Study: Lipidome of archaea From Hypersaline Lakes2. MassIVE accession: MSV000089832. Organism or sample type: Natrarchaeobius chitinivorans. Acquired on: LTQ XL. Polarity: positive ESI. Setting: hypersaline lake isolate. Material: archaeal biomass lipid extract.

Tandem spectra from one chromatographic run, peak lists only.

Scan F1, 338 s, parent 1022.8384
strong (>30%): 1005.503 1006.572
medium (5-30%): 291.206 349.132 407.212 233.050 465.198 523.255 581.344 639.226 697.293
weak (<5%): 755.460 813.345 698.400 524.360 466.375 640.247 408.367

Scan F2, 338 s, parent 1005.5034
strong (>30%): 349.141 407.283 523.186 233.235 291.143 465.222 581.292 639.203
medium (5-30%): 755.269 697.351 483.669 813.725 524.339 947.476 288.966 541.463 599.528 231.099 425.379 969.724 715.466 929.612 367.383 773.826 987.714 347.036 984.472 889.988 404.997 657.545 948.769 888.931 466.136 698.692
weak (<5%): 930.488 757.088

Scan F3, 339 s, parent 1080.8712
strong (>30%): 1063.670 1064.691
medium (5-30%): 291.294 407.282 349.112 233.241 465.202 639.236 581.335 523.233 697.337 813.361 755.252
weak (<5%): 640.302 871.398 756.293 698.385 466.025 582.368 231.198 715.575 408.248 599.603 425.427 1045.316

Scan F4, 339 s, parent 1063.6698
strong (>30%): 407.273 523.387 465.188 639.383 349.189 697.335 580.922 291.326 755.672 773.568
medium (5-30%): 233.127 813.727 292.164 930.318 657.537 231.225 871.573 640.473 294.272 1045.587 715.822 582.406 217.082 521.085 347.157 483.492 350.253 288.783 836.477 581.662 251.232
weak (<5%): 271.319 756.361 368.226 599.638 404.785

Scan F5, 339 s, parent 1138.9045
strong (>30%): 1121.629 1122.626
medium (5-30%): 407.159 465.253 291.317 349.317 581.314 233.267 523.181 639.332 697.267 755.328 813.324 929.629 871.498
weak (<5%): 715.489 582.235 987.508 657.371 599.320 756.380 831.648 698.330 408.269 347.224 640.293 1063.600 289.164 814.372 541.512

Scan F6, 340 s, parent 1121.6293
strong (>30%): 639.273 291.358 465.160 813.638 871.606 523.319 349.231 640.276 581.403 697.753
medium (5-30%): 755.527 407.205 773.290 599.377 231.143 657.661 483.309 1005.534 930.323 831.868 988.398 1064.574 929.305 350.372 466.347 252.126 1063.253
weak (<5%): 274.993

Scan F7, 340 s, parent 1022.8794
strong (>30%): 1005.517 1006.655
medium (5-30%): 407.132 349.198 233.143 465.206 291.345 523.228 581.370 639.321 697.245
weak (<5%): 813.402 755.090 599.317 640.358 483.311 871.270 657.625 947.663 524.298 231.220

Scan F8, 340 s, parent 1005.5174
strong (>30%): 349.159 233.232 407.284 291.232 523.317 581.336 465.356 639.270 289.305
medium (5-30%): 813.229 947.494 871.431 715.558 831.556 350.001 929.252 483.555 640.234 541.244 773.730 657.699 599.425 697.330 930.029 391.236 987.757 425.503 717.003 217.229 231.219 309.366 582.341 814.805 641.319 542.647 408.403

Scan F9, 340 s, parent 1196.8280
strong (>30%): 1179.642 1180.692
medium (5-30%): 465.341 349.102 291.234 407.283 523.130 581.297 697.232 639.232 929.461 755.342 871.448 813.335 640.336 698.372
weak (<5%): 814.397 466.212 930.484 1178.915 582.383 987.758 541.568 350.261 756.344 524.254 1045.881 715.568 872.415 889.302 657.493 831.626 483.424 408.447 367.385 599.489

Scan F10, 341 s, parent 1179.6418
strong (>30%): 465.308 407.221 523.405 697.526 831.530 639.658 987.663 349.237 1005.537 871.253 291.069 483.352
medium (5-30%): 541.307 755.549 657.499 1122.408 1063.706 408.674 621.596 889.722 1103.517 756.676 929.493 367.218 275.171 463.516 524.495 715.607 813.032
weak (<5%): 872.578 404.936

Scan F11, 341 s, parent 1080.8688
strong (>30%): 1063.618 1064.633
medium (5-30%): 349.112 291.193 407.218 465.293 233.105 523.183 639.262 581.334 697.314 813.267 755.325
weak (<5%): 466.350 871.468 599.497 929.533 715.566 640.360 524.274 541.530 483.399 831.523 657.567 408.255 814.233 231.237 582.307 289.209 773.541 271.309

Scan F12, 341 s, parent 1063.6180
strong (>30%): 291.303 464.987 349.148 407.251 523.313 813.242 773.755 657.447 581.384 639.131 871.185 599.526 233.264 755.082 697.400
medium (5-30%): 541.200 715.451 987.261 929.332 814.564 346.980 832.273 831.484 354.904 524.216 698.295 405.230 408.049 1005.536 396.965 231.060 271.057 425.358 889.741 232.209 639.807

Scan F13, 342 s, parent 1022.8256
strong (>30%): 1005.503 1006.690
medium (5-30%): 291.209 349.129 233.108 407.234 465.251 523.203 639.215 581.429 697.339
weak (<5%): 755.341 541.470 813.287 466.342 640.330 425.429 524.358 483.456 408.395 231.173 289.091 599.436 871.421 657.628

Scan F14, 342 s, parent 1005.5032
strong (>30%): 291.272 407.282 581.203 233.276 349.310 465.297 523.357 639.483 755.326
medium (5-30%): 599.549 697.091 813.469 987.348 657.508 947.564 871.464 275.151 347.110 541.362 697.714 677.816 773.412 722.417 756.696 271.189 889.108 715.336 389.108
weak (<5%): 273.330 307.192 765.857 405.412 404.753 890.415 582.114 696.224

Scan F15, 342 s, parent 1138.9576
strong (>30%): 1121.587 1122.708
medium (5-30%): 465.227 349.189 291.155 407.196 639.370 755.270 523.215 581.182 697.438 233.154 813.431 715.632
weak (<5%): 929.383 871.416 640.346 541.388 582.188 289.246 698.516 832.536 350.274 756.272 1063.677 483.420 292.117 346.976 814.371 930.689 425.431 309.339 524.378 987.090 466.341 599.406

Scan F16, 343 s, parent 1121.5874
strong (>30%): 407.324 581.411 465.157 290.974 233.190 929.198 523.383 987.506 349.276 639.465
medium (5-30%): 621.727 696.373 657.542 524.581 696.992 273.150 755.157 872.123 483.331 1045.776 813.753 1065.309 580.771 871.500 563.416 756.888 889.872 541.722 697.724 275.001 619.488 234.096 1103.151
weak (<5%): 541.075 599.799 831.383

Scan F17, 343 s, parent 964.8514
strong (>30%): 947.581 948.679
medium (5-30%): 233.170 291.116 349.193 407.146 465.212 523.327 581.251 639.303
weak (<5%): 697.311 755.378 466.268 541.350 657.515 599.424 408.248

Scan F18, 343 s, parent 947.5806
strong (>30%): 291.270 349.224 465.172 523.171 233.151 639.417 407.402 581.165
medium (5-30%): 541.355 406.761 889.527 697.327 755.224 289.275 231.072 483.524 657.611 271.161 890.475 524.292 347.267 367.368 773.554 640.249 408.339 234.145 217.163 871.354 813.457 582.235 929.521 405.459 333.004 831.285
weak (<5%): 715.966 425.386

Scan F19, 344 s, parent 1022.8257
strong (>30%): 1005.501 1006.617
medium (5-30%): 291.228 233.187 407.241 465.216 349.245 581.345 523.239 639.233 697.387
weak (<5%): 813.245 755.247 871.342 524.338 425.274 657.440 640.406 756.368 350.205 698.364 599.473 715.550 230.994

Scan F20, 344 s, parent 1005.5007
strong (>30%): 291.173 233.285 465.361 523.395 349.288 581.268 407.379 639.482 755.273 483.468
medium (5-30%): 697.546 599.543 812.987 813.906 657.581 484.704 871.466 987.546 812.239 947.117 408.152 948.715 391.402 231.148 715.315 447.536 367.206 831.329 756.146 425.278 541.592 832.193 929.201 292.204 696.493 716.659

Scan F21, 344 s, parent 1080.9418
strong (>30%): 1063.630 1064.736
medium (5-30%): 349.203 407.128 291.141 233.164 465.167 581.290 523.266 639.293 697.188 755.344
weak (<5%): 813.384 541.435 524.275 408.255 715.467 483.448 640.363 466.217 657.617 871.516 289.050 698.368 292.328 599.335

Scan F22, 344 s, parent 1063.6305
strong (>30%): 349.098 407.186 291.221 581.482 523.383
medium (5-30%): 813.607 696.666 773.767 425.391 755.849 289.264 639.145 871.676 541.686 464.859 987.620 1005.757 466.287 231.059 390.898 405.343 582.327 831.859 716.542 871.007 756.507 389.219
weak (<5%): 524.200 657.749 715.112 621.230 872.804 814.597

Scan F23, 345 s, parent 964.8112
strong (>30%): 947.604 948.557
medium (5-30%): 233.152 291.193 349.181 465.282 407.133 523.201 581.220 639.305
weak (<5%): 697.307 755.445 483.482 541.516 231.243 524.372 425.384 582.364 599.465

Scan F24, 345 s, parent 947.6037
strong (>30%): 291.218 407.318 465.227 581.389 349.266 523.224 599.390
medium (5-30%): 541.443 813.389 697.284 483.455 755.325 639.571 715.565 889.367 466.266 367.264 929.565 871.179 292.167 773.495 831.574 350.124 217.006 251.147 289.307 638.873 425.382 640.651 408.234 928.930 231.246 657.252 698.426 234.192 889.989

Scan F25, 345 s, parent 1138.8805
strong (>30%): 1121.589 1122.640
medium (5-30%): 465.221 349.245 291.158 407.158 523.405 639.342 697.172 581.268 813.418 233.244 755.430
weak (<5%): 466.321 756.428 871.273 1063.522 483.402 657.469 541.516 698.422 524.368 929.623 872.422 640.392 774.501 987.340 831.484 425.412 599.562 408.146 988.351 1104.741

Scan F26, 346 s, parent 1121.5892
strong (>30%): 465.421 349.065 523.230 754.985 1045.471 639.309 581.464 291.195 407.285 542.655
medium (5-30%): 1063.678 929.404 715.532 871.249 755.596 292.015 813.168 756.379 233.108 698.459 697.644 524.681 348.097 521.302 1006.230 347.245 429.073 463.102 871.895 563.298 773.690 274.995 599.559
weak (<5%): 582.165 947.661 404.981

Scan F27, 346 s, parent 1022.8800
strong (>30%): 1005.571 1006.628
medium (5-30%): 349.153 407.224 233.248 291.155 523.272 581.321 465.076 639.353 697.372 755.445
weak (<5%): 524.374 425.371 231.109 657.489 541.427 466.165 483.475 350.064 408.278 929.220 271.337 640.333

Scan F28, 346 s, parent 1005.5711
strong (>30%): 407.139 291.198 349.225 465.298 639.480 523.400 697.244 581.366
medium (5-30%): 483.398 813.349 715.517 657.605 271.260 871.432 367.213 947.753 541.663 405.482 755.489 754.717 697.921 425.496 773.142 231.259
weak (<5%): 234.050 332.943 464.531 872.801 987.576 599.221 330.656 289.228 288.221 348.150 524.662 889.974

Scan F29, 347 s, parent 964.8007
strong (>30%): 947.503 948.635
medium (5-30%): 233.188 291.117 349.214 407.254 465.242 581.240 523.355 639.320 697.206
weak (<5%): 466.376 524.330 599.515 755.618 408.340 657.376 425.379 483.412 541.376 292.127 231.204 813.396

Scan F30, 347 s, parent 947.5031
strong (>30%): 291.249 407.212 523.231 233.123 349.262 465.322 581.424
medium (5-30%): 657.421 639.531 697.627 889.403 813.135 231.065 541.583 755.651 367.367 289.186 831.697 872.554 715.587 871.596 466.101 483.336 542.582 773.670 347.261 754.739 405.491
weak (<5%): 640.149 520.648 696.712 600.302 599.412 814.173 564.684 524.565

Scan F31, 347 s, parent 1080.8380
strong (>30%): 1063.569 1064.571
medium (5-30%): 349.172 291.189 407.142 233.180 465.220 523.245 581.239 697.309 639.471 755.361 466.261 813.232
weak (<5%): 871.392 541.534 231.221 599.504 524.365 698.513 234.207 929.378 1005.456 292.263 657.552 408.225 756.493 814.256 347.270 582.394 638.812 715.519 350.212 930.330

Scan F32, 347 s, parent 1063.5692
strong (>30%): 465.400 349.281 407.344 291.100 523.155 639.360 581.400 755.327
medium (5-30%): 697.286 599.452 715.921 987.883 589.283 831.780 231.233 930.288 524.205 293.192 1005.833 350.241 871.383 813.218 813.902 658.633 217.232 756.146 271.231 1046.795 445.108 347.256 1043.396
weak (<5%): 425.656 947.855 772.979 773.753 582.498

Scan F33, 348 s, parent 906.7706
strong (>30%): 889.457 890.472
medium (5-30%): 291.107 233.180 349.179 407.157 465.215 523.156 581.294
weak (<5%): 639.446 541.427 425.484 408.215 466.230 697.366

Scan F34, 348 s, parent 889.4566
strong (>30%): 291.285 349.289 465.190 233.148 523.300 407.217 581.409 639.346
medium (5-30%): 831.517 541.486 599.604 715.617 483.459 408.338 234.264 697.242 466.219 640.296 755.284 447.316 773.469 813.406 425.358 698.385 292.233 367.340 657.282 404.929
weak (<5%): 217.219 271.209 524.268 716.550 582.393 289.121 329.266 293.100

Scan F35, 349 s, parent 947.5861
strong (>30%): 291.186 523.228 581.236 465.201 233.182 349.168 407.359 639.395 697.365
medium (5-30%): 755.133 367.309 657.565 541.519 715.361 755.960 524.404 483.534 216.950 231.040 756.592 831.473 599.457 408.200 271.123 425.326 889.596 466.298 542.360 832.811 640.177 347.226 813.315 773.263 293.259 871.520 292.330

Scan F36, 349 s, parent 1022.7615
strong (>30%): 1005.588 1006.598
medium (5-30%): 291.086 407.207 233.159 465.213 523.201 349.337 581.342 639.346 697.139 755.230
weak (<5%): 871.299 541.497 657.460 640.430 813.273 292.243 524.212 599.544 715.508 350.351 483.331 408.325

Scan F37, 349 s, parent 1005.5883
strong (>30%): 291.168 465.399 233.213 349.221 523.201 581.466 407.042 755.389 638.691 715.583 697.103 698.081 871.202
medium (5-30%): 599.383 889.770 347.213 930.439 524.269 351.254 814.505 639.317 541.621 425.337 350.253 483.405 947.527 657.485 831.627 446.238 813.265 484.525 292.277 600.603 289.226 251.318 987.328

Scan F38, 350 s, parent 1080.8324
strong (>30%): 1063.596 1064.514
medium (5-30%): 349.237 291.206 233.272 407.256 465.111 523.346 581.318 697.354 639.415 755.290 813.618 483.554 1062.956
weak (<5%): 929.237 871.229 350.191 582.205 599.554 425.412 524.396 773.059 231.163 541.493 466.328 1006.895 1005.667 292.123 698.400 408.403 831.370

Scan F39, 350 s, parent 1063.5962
strong (>30%): 407.213 755.284 581.242 349.210 523.287 715.643 465.488 657.246 233.172 291.344
medium (5-30%): 987.124 697.134 639.355 813.550 347.249 350.780 405.253 773.789 447.445 779.389 464.865 1005.573 640.136 541.025 871.671 831.401 872.291 289.034 599.495 334.271 483.271 889.856 929.508
weak (<5%): 292.146 466.478 309.384

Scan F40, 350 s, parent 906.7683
strong (>30%): 889.559 890.561
medium (5-30%): 233.110 291.182 407.171 349.159 465.234 523.272 581.235 639.317
weak (<5%): 599.498 541.383 697.611 657.398 483.450 425.345 350.297 408.323 524.334
